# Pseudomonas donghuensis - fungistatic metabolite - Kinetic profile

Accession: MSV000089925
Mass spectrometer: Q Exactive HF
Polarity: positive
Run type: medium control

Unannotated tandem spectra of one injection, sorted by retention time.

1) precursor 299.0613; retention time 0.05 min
73.0472:13 91.0578:23 93.0542:6 160.1026:3 177.1894:3 225.0434:3 227.0401:6 267.0174:5 268.9962:37 283.0487:17 285.0277:100 299.0605:6

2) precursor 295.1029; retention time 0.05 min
73.0473:18 91.0578:28 225.0427:12 227.0196:1 227.0409:2 229.0009:2 265.0190:6 266.9987:34 268.9786:2 281.0506:21 281.0855:1 283.0300:100 285.0089:2

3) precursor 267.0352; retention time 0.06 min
73.0474:57 91.0578:100 109.9456:6 113.8914:5 227.0218:8 229.0007:30 247.0107:6 252.9842:16 265.0201:11 267.0338:15

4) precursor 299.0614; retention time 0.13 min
73.0473:16 91.0579:22 93.0545:7 223.1246:4 223.1438:5 227.0406:9 267.0195:7 268.9969:37 283.0489:21 284.0291:3 285.0281:100 299.0600:5

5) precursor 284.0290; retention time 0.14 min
73.0471:36 82.0348:19 91.0576:51 93.0540:19 223.1347:48 267.9971:23 269.9764:100 269.9994:89

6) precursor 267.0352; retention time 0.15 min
73.0473:59 78.0923:5 91.0578:100 166.9757:7 227.0211:10 229.0016:40 252.9837:18 265.0215:18 267.0341:17

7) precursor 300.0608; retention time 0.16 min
68.0454:14 91.0574:28 132.0414:18 159.9947:14 269.9957:41 284.0496:17 286.0286:100

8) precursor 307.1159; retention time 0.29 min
81.0452:6 121.0646:16 122.0713:16 123.0793:5 155.0810:7 174.0387:11 175.0415:6 186.7793:4 207.0701:7 243.1101:12 279.1272:6 289.1169:4 307.1115:100

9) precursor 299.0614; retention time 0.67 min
61.0113:9 62.9214:4 73.0472:9 91.0577:8 136.0619:78 137.0663:47 223.1451:10 268.9962:12 281.0512:8 283.0306:17 285.0279:30 299.0614:100

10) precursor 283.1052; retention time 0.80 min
73.0474:19 89.0603:9 91.0577:23 192.0862:9 218.7831:7 219.1102:20 266.9993:20 268.9734:100 283.1075:66

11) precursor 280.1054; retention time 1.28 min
73.0472:16 74.0465:6 90.0506:4 91.0576:27 92.0567:4 96.9775:5 134.0961:6 223.1445:10 226.0434:5 237.1017:76 245.8111:4 265.0966:100 266.0202:9 266.9977:6 267.9988:62

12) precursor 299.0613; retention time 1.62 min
70.0653:6 75.9204:5 78.9209:5 91.0574:13 93.9974:4 107.1425:5 133.0522:5 188.0492:10 221.2770:7 239.9841:5 268.9970:13 283.0296:20 285.0280:36 299.0618:100

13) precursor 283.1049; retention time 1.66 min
50.9533:9 68.0377:10 73.0472:17 89.8610:8 91.0577:29 129.9851:10 211.0857:11 218.9106:52 266.9964:14 268.9734:100 283.1024:56

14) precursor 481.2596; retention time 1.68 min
106.0194:4 289.1328:4 303.3156:7 417.2430:12 435.2526:6 463.2498:18 481.2598:100

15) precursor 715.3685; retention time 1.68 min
84.9601:33 285.1126:20 295.0968:13 303.1213:10 303.3322:9 313.1068:100 331.1167:16 505.2336:5 619.5170:4 647.6602:4 655.4209:4

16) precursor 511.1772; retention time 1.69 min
70.0658:7 75.0710:5 125.9166:5 165.1382:4 258.0339:10 273.0457:5 301.0396:20 303.3242:9 319.0505:100 319.1219:7 382.7419:5 401.9888:5 483.2475:5

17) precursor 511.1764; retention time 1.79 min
205.9660:12 223.1765:16 258.0344:9 301.0403:18 319.0501:100 319.1236:7 342.0672:8

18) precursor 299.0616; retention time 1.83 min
73.0470:6 185.1135:6 188.0498:12 219.0328:38 271.1238:7 281.0514:8 283.0300:17 285.0289:37 299.0616:100

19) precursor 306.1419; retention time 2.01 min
81.9205:5 137.0679:14 221.1727:12 268.8192:6 306.1423:100

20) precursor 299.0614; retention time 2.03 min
68.0701:6 80.1093:5 91.0581:9 145.9479:7 159.1818:6 192.1993:6 221.2800:7 239.9474:7 268.9962:15 283.0299:18 285.0283:34 299.0612:100

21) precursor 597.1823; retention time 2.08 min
66.0087:6 72.0582:6 86.9286:5 92.8718:5 128.9902:5 142.0701:6 249.0845:6 303.3194:6 343.0331:7 343.0763:100 353.0605:12 366.7412:6 385.0842:5 569.1874:11

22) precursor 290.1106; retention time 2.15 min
120.1355:5 121.9197:7 127.0861:16 149.0085:6 197.0919:10 218.7781:24 218.8038:15 290.1100:100

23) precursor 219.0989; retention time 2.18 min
120.0807:27 149.0403:8 157.8730:6 191.1178:7 203.1427:44 219.0977:100

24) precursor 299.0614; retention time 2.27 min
69.0340:13 73.0474:9 135.0801:17 154.0732:29 223.1807:16 225.0421:6 268.9944:10 281.0500:9 283.0296:19 285.0274:33 299.0614:100

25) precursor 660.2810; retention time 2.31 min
66.8868:6 130.0652:100 136.0123:5 218.7802:16 218.8072:21 303.3301:11 339.2634:6 596.4890:7

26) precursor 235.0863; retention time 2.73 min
57.0706:13 66.0971:1 179.1065:13 205.7585:2 222.7593:2 223.1779:2 235.0863:100

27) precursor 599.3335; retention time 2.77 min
75.0797:3 114.0591:3 130.0651:100 218.9279:10 218.9550:8 300.1704:12 303.3191:6 511.6679:3

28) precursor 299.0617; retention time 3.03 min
73.9239:5 91.0580:4 105.0340:5 130.0651:100 143.0732:22 149.0596:22 154.0651:45 182.0593:15 238.1067:5 256.0985:8 271.1223:37 283.0273:6 285.0280:12 299.0604:30

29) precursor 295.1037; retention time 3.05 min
69.0453:9 73.0474:15 91.0577:26 107.0013:4 133.0649:8 158.9768:6 200.9855:5 225.0425:13 229.0018:5 266.9983:34 281.0510:17 283.0302:100

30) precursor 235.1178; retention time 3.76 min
57.0705:25 151.0241:15 153.0036:14 155.0188:46 156.9982:12 169.0345:86 171.0137:100 172.9932:9 179.0553:11 179.1060:23 181.0354:6 183.0501:28 197.0658:82 199.0452:44 207.0866:9 223.8916:7 225.0968:74 227.0765:29

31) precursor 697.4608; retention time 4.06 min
55.9484:6 59.0063:5 74.0970:5 80.9054:6 84.9469:5 108.9179:6 117.0517:5 153.9872:6 170.9038:6 218.8583:37 223.1000:6 303.1408:8 303.3232:10 442.2388:14 498.3401:42 568.3383:6 665.4285:6 697.4608:100

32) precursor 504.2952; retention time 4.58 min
57.0705:12 62.9252:1 74.0969:100 110.1039:1 133.0647:21 151.0748:2 223.1744:2 279.1213:1 297.1324:4

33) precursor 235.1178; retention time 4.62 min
137.0082:4 151.0240:16 153.0032:15 155.0189:45 156.9982:11 169.0345:80 171.0138:100 172.9931:10 179.0552:12 181.0346:6 183.0502:29 185.0296:6 197.0658:80 199.0450:48 207.0864:10 211.0814:5 225.0970:74 227.0762:29

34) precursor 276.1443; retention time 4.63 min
151.0238:10 153.0033:7 155.0192:28 156.9979:10 169.0345:40 171.0139:51 179.0552:7 183.0504:26 197.0658:68 199.0453:39 207.0859:10 222.1255:6 222.1476:6 225.0974:100 227.0759:37 235.1183:6 248.1126:5 253.1284:80

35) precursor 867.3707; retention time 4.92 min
64.0142:4 219.8034:16 303.3376:5 355.3425:4 437.1917:12 453.1668:100

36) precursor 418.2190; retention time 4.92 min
51.0379:1 91.0548:2 112.9580:2 119.0856:100 120.0890:83 121.0923:23 122.0954:4 177.8788:2 180.8883:1 201.1152:1 223.1795:3

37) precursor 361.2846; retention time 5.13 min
57.0705:9 74.0970:100 167.1431:5 213.0651:6 219.2780:25 251.2632:4 269.9733:4 315.1302:12

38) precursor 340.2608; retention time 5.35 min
57.0706:9 58.9250:6 74.0969:100 91.9846:6 98.9846:39 161.7977:6 220.2625:8

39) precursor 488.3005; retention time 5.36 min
57.0706:13 74.0970:100 119.0856:32 134.0843:5 148.0520:5 219.1420:6 219.1739:17 303.3264:6 330.6839:6

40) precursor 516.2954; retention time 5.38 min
57.0704:8 60.9076:3 65.9354:3 74.0970:100 119.0859:18 170.9727:3 303.3159:5 450.2769:3

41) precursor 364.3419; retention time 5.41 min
57.0704:9 68.9077:7 74.0970:100 144.9193:6 219.0827:37 303.3167:11

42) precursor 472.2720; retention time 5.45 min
57.0706:6 63.0131:3 74.0970:100 78.0782:3 119.0857:13 121.0194:3 130.9842:3 219.8198:12 219.8461:7

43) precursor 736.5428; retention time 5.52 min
57.0705:9 74.0969:100 88.1234:5 223.1729:13 303.3165:9 439.2046:13 495.2612:10 712.4578:7 717.9099:6

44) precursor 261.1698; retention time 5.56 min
151.0240:22 155.0189:21 167.0553:17 169.0345:91 171.0137:69 179.0552:16 183.0501:18 195.0865:28 197.0658:100 199.0450:49 207.0865:15 209.1021:18 223.1177:45 225.0970:89 227.0763:27 237.1334:17 251.1489:60 253.1282:37

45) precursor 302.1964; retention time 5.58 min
169.0346:29 171.0140:25 179.0560:11 183.0503:9 195.0855:12 197.0659:50 199.0451:28 207.0869:12 209.1022:13 223.1176:27 225.0970:54 227.0763:14 235.1181:8 237.1333:15 251.1492:54 253.1281:41 261.1691:11 279.1804:100

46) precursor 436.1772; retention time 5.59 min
74.0970:12 76.9120:5 119.0857:100 120.0891:56 183.0533:4 223.1912:12 414.0387:5

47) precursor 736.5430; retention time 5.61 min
57.0705:15 58.9386:4 74.0970:100 271.6988:4 303.3328:8 327.0766:4 439.2039:9 495.2650:11 498.8379:4 525.9346:4 551.3298:5

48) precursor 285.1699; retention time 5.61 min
137.0084:2 153.0033:13 155.0189:21 171.0138:100 194.0298:2 219.0867:2 221.1023:5 237.0970:18

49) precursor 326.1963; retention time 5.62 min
53.0234:1 60.0781:1 104.9781:1 137.0088:3 153.0036:14 155.0190:21 171.0139:100 194.0296:1 219.0866:5 219.7440:3 221.1023:13 237.0974:42 285.1694:3 300.3531:1 303.1801:24 303.3402:2

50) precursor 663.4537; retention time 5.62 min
55.0283:4 57.0705:24 89.0602:5 223.1866:8 327.0775:34 383.1398:46 439.2031:53 495.2646:100 551.3267:33 607.3914:5 663.4581:10

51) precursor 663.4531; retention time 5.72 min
55.0281:3 55.0312:2 57.0706:23 127.1533:2 147.1163:2 182.9430:1 183.7994:1 251.0467:3 303.3073:2 307.1086:2 327.0779:44 383.1400:52 439.2026:64 495.2656:100 495.3506:3 551.3277:30 607.3894:9 663.4630:12

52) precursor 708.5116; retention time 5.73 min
57.0705:12 73.8919:5 74.0972:6 327.0783:21 361.1386:6 383.1398:37 439.2045:63 495.2652:100 551.3270:52 607.3898:33 663.4533:9

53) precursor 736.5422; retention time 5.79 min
57.0706:15 74.0970:100 303.3365:3 327.0784:3 383.1379:5 439.2016:10 495.2666:12 551.3283:7 607.3896:4

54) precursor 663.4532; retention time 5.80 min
55.0280:4 55.0313:2 57.0705:23 147.1165:3 219.8230:2 219.8489:2 251.0464:3 307.1089:2 327.0338:2 327.0778:39 383.0830:1 383.1401:51 439.2029:61 495.2654:100 495.3362:2 551.3282:35 607.3904:7 663.4584:5

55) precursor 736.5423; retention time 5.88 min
57.0705:12 74.0970:100 327.0776:3 383.1393:4 439.2033:7 495.2654:11 551.3276:7 607.3893:4 663.4494:1

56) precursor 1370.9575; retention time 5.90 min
101.0613:4 303.3140:4 327.0774:12 327.7764:4 383.1413:23 439.2036:51 495.2652:100 551.3283:56 586.7772:4 602.4210:5 607.3919:47 663.4522:37

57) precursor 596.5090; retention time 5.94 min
57.0704:12 74.0969:100 103.8466:5 120.0676:5 223.2073:14 240.2363:6 303.3309:8

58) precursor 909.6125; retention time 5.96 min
71.9888:2 124.0870:100 130.8742:2 141.1202:2 165.1124:3 206.1411:3 219.7439:11 247.1663:13 303.3092:2 303.3435:2

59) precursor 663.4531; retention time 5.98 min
55.0278:3 55.0312:1 57.0705:21 147.1168:2 251.0465:3 307.1099:1 327.0777:37 383.1402:47 439.2028:63 495.2652:100 551.3278:35 607.3904:8

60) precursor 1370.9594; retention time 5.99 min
136.8714:4 222.1815:12 302.7530:4 327.0764:10 328.0807:6 383.1394:26 384.1438:11 439.2032:60 440.2059:24 495.2656:100 496.2687:51 551.3292:50 552.3306:36 607.3903:50 608.3946:36 663.4544:30 664.4614:25 693.7449:4

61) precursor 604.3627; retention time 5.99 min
57.0705:11 69.0340:4 74.0970:100 102.1421:2 111.0442:3 119.0857:77 133.0647:12 154.1912:2 168.0391:2 174.7862:3 245.0259:2 249.8747:2 263.1277:5 287.1838:2 303.3265:3 490.0132:2 564.6307:2

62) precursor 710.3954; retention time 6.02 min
57.0705:21 74.0605:3 74.0969:100 337.0231:9 384.1427:4 385.1434:4 393.0846:5 440.2051:7 441.2067:7 496.2682:11 497.2704:14 525.1836:6 552.3286:5 553.3365:8 581.2398:13 608.3956:3 609.3945:5 637.3055:4

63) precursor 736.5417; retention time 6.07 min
57.0705:14 74.0969:100 327.0775:3 383.1398:6 439.2026:8 495.2651:14 551.3278:7 607.3902:4 663.4545:1

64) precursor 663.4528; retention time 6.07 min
55.0281:4 57.0705:24 147.1167:2 251.0464:4 307.1085:2 327.0775:41 383.1400:51 439.2025:67 495.2649:100 551.3276:33 607.3900:7

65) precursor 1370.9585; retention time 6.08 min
303.3293:6 313.8271:2 327.0774:16 328.0804:5 383.1402:37 384.1453:12 393.8813:2 439.2027:61 440.2060:28 495.2651:100 496.2688:49 551.3276:44 552.3308:27 607.3900:39 608.3922:28 663.4519:26 664.4559:22 1065.8075:2

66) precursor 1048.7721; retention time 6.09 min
83.0857:1 95.0862:1 102.8810:1 143.9923:1 162.1450:1 220.7554:4 303.3342:1 307.1051:1 327.0776:16 383.0835:1 383.1402:31 407.7882:1 439.2029:56 495.2654:100 495.3280:1 551.3279:52 607.3894:31 663.4526:7

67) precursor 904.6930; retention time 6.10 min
62.9143:5 104.1210:5 177.8193:5 303.3122:9 303.3495:5 313.3036:5 327.0765:15 383.1400:34 439.2015:51 495.2655:100 551.3274:41 607.3851:22 675.3702:7

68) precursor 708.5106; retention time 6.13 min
55.0280:4 55.0313:1 57.0705:15 223.0445:1 251.0461:2 327.0778:23 383.0834:1 383.1400:43 439.2029:62 495.2652:100 551.3278:58 607.3906:31 663.4513:7

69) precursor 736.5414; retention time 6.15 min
57.0705:15 74.0970:100 327.0778:3 383.1401:7 439.2028:11 495.2654:17 551.3277:9 607.3906:5 663.4523:1

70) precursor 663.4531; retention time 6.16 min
55.0281:4 57.0705:24 147.1165:2 251.0466:3 307.1079:1 327.0776:42 383.1401:51 439.2027:67 439.2555:1 495.2651:100 551.3278:35 607.3903:7

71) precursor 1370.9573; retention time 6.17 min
111.9298:1 200.2283:2 303.3208:8 320.8951:2 327.0773:13 383.1401:31 439.2028:57 439.4403:2 450.2462:2 495.2652:100 551.2355:3 551.3281:53 607.3904:52 663.4529:34 714.7673:1 726.4352:2

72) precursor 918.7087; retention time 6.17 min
147.1168:1 219.1297:6 251.0468:2 303.3362:1 327.0776:22 363.1711:1 383.1403:40 408.2867:1 439.2026:61 495.2652:100 495.3279:1 551.3278:63 607.3903:34 663.4556:6

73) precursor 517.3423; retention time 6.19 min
73.9834:2 129.0582:3 155.0600:4 232.0991:18 259.0861:7 260.0941:30 278.1046:100 303.3127:7

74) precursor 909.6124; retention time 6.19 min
122.8401:5 124.0870:100 152.9372:5 223.1863:11 232.8324:5 247.1658:16 303.3249:5
